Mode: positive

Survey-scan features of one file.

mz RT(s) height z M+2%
249.181 949 6.6e1 - -
845.479 949 6.6e1 1 -
801.462 949 1.0e2 - -
311.255 949 9.7e1 1 -
740.518 949 6.9e1 - -
554.515 949 6.8e1 - -
672.430 949 6.2e1 - -
824.554 950 1.6e2 1 36
830.510 950 1.2e2 - -
738.527 950 1.0e2 - -
845.490 950 7.5e1 1 47
832.510 950 5.5e1 - -
710.471 950 4.3e1 - -
758.558 950 1.5e2 - -
731.478 950 1.2e2 - -
650.433 950 1.2e2 - -
599.419 950 8.9e1 - -
383.261 950 5.8e1 - -
643.253 950 5.4e1 - -
759.434 950 5.2e1 - -
736.478 950 4.4e1 - -
763.479 951 8.2e1 - -
600.411 951 7.3e1 - -
317.208 951 5.8e1 - -
616.407 951 5.5e1 - -
589.478 951 4.9e1 - -
625.445 951 4.7e1 - -
487.241 951 4.9e1 - -
555.511 951 4.5e1 - -
843.474 951 4.3e1 - -
583.430 952 1.3e2 1 -
650.441 952 1.1e2 - -
691.461 952 5.3e1 - -
144.982 952 4.6e1 - -
716.562 952 2.0e2 1 18
730.497 952 1.4e2 - -
738.540 952 1.0e2 1 -
828.496 952 9.9e1 - -
743.511 952 7.2e1 - -
451.285 952 4.1e1 - -
563.465 953 6.5e1 - -
761.443 953 5.0e1 - -
747.478 953 1.5e2 - -
742.541 953 8.9e1 - -
405.238 953 7.8e1 - -
912.548 953 4.1e1 - -
822.540 954 1.1e2 - -
728.524 954 4.8e1 - -
593.285 954 4.5e1 - -
550.631 954 4.5e1 - -
826.538 954 4.4e1 - -
747.465 954 1.5e2 - -
554.516 954 8.4e1 - -
569.420 954 4.3e1 - -
905.516 954 4.1e1 - -
669.257 955 1.8e2 1 -
653.260 955 1.2e2 - -
836.587 955 8.0e1 - -
641.294 955 7.4e1 - -
741.401 955 6.8e1 - -
689.429 955 6.5e1 - -
787.470 955 1.6e2 - -
809.555 955 1.2e2 1 -
707.427 955 1.2e2 - -
729.460 955 9.6e1 - -
803.456 955 7.3e1 - -
740.512 955 5.2e1 - -
635.252 955 4.9e1 - -
686.242 955 4.6e1 - -
313.271 956 1.0e2 - -
636.259 956 9.7e1 - -
593.476 956 8.1e1 - -
567.407 956 6.9e1 - -
505.349 956 6.4e1 - -
897.439 956 5.4e1 1 83
574.485 956 5.1e1 - -
821.469 956 5.0e1 - -
527.371 956 4.9e1 - -
733.424 956 4.8e1 - -
687.270 956 4.4e1 1 -
685.254 956 6.6e1 - -
647.398 956 5.4e1 - -
144.985 956 4.8e1 - -
614.484 956 4.5e1 - -
586.441 956 4.1e1 - -
954.569 957 1.2e2 - -
671.274 957 9.5e1 1 -
665.397 957 9.0e1 - -
631.395 957 8.7e1 - -
632.402 957 6.9e1 - -
693.380 957 6.7e1 - -
291.195 957 5.2e1 - -
352.320 957 4.5e1 - -
385.241 957 4.2e1 - -
317.208 957 1.7e2 - -
616.417 957 1.3e2 - -
654.275 957 6.3e1 - -
311.254 957 6.1e1 - -
667.278 957 5.5e1 1 -
384.264 957 4.9e1 - -
958.654 957 4.5e1 - -
547.426 957 4.1e1 - -
956.585 957 4.1e1 - -
645.268 958 2.0e2 1 -
633.416 958 1.8e2 - -
650.433 958 1.5e2 1 -
649.410 958 1.5e2 - -
435.287 958 1.4e2 1 -
626.287 958 1.2e2 - -
665.408 958 1.1e2 1 -
467.282 958 8.8e1 - -
381.239 958 8.7e1 - -
434.280 958 5.3e1 - -
343.226 958 5.3e1 - -
1093.596 958 5.1e1 1 -
1088.645 958 5.1e1 1 -
221.152 958 4.8e1 - -
667.428 958 4.1e1 - -
953.563 958 2.0e2 - -
451.284 958 1.6e2 1 -
383.254 958 1.5e2 1 -
316.201 958 1.0e2 - -
655.280 958 9.8e1 1 -
661.415 958 6.8e1 - -
695.413 958 5.6e1 - -
237.147 958 5.4e1 - -
289.179 958 5.3e1 - -
341.209 958 5.2e1 - -
486.260 958 4.8e1 2 -
960.660 958 4.4e1 - -
677.374 959 1.8e2 1 -
660.423 959 6.3e1 - -
102.075 959 5.9e1 - -
661.247 959 5.9e1 - -
688.439 959 5.0e1 - -
445.231 959 4.7e1 - -
673.280 959 4.2e1 - -
479.279 959 4.1e1 - -
573.485 959 1.6e2 1 -
585.446 959 8.7e1 - -
691.458 959 5.5e1 - -
727.368 959 4.8e1 - -
547.437 960 5.0e1 1 -
689.281 960 4.7e1 - -
832.488 960 4.2e1 - -
335.258 960 1.1e2 - -
911.528 960 8.9e1 - -
906.566 960 7.6e1 1 -
712.435 960 4.7e1 - -
731.490 961 8.8e1 - -
593.272 961 7.4e1 - -
871.502 961 6.8e1 - -
940.598 961 6.7e1 - -
486.264 961 4.4e1 - -
608.291 961 4.1e1 - -
866.536 961 7.8e1 - -
758.565 961 7.5e1 - -
787.483 961 6.5e1 - -
834.562 961 5.0e1 - -
282.275 961 4.2e1 - -
905.498 961 4.1e1 - -
627.462 962 1.2e2 1 -
785.445 962 8.0e1 - -
911.539 962 7.4e1 - -
309.277 962 7.3e1 - -
906.578 962 6.5e1 - -
707.461 962 6.1e1 - -
865.479 962 6.1e1 - -
705.401 962 5.9e1 - -
507.402 962 5.5e1 - -
426.390 962 5.0e1 - -
760.502 962 4.6e1 - -
586.451 962 4.4e1 - -
740.511 962 4.2e1 - -
827.477 962 1.4e2 1 -
806.540 962 1.2e2 1 -
783.556 962 8.5e1 - -
789.510 962 7.9e1 - -
754.531 963 1.4e2 - -
826.523 963 4.5e1 - -
755.517 964 8.0e1 - -
730.486 964 9.7e1 - -
745.430 964 6.3e1 - -
955.568 964 4.7e1 - -
435.293 964 4.2e1 - -
596.477 965 4.1e1 - -
597.479 965 5.3e1 - -
574.483 965 5.2e1 - -
601.430 966 9.6e1 - -
677.383 966 8.3e1 - -
765.470 966 4.7e1 - -
471.248 966 4.6e1 - -
649.419 966 4.6e1 - -
431.256 966 7.0e1 - -
651.434 966 4.5e1 - -
445.237 966 4.4e1 - -
315.189 966 4.1e1 - -
188.960 966 3.9e1 - -
311.257 967 7.4e1 - -
620.260 967 7.3e1 - -
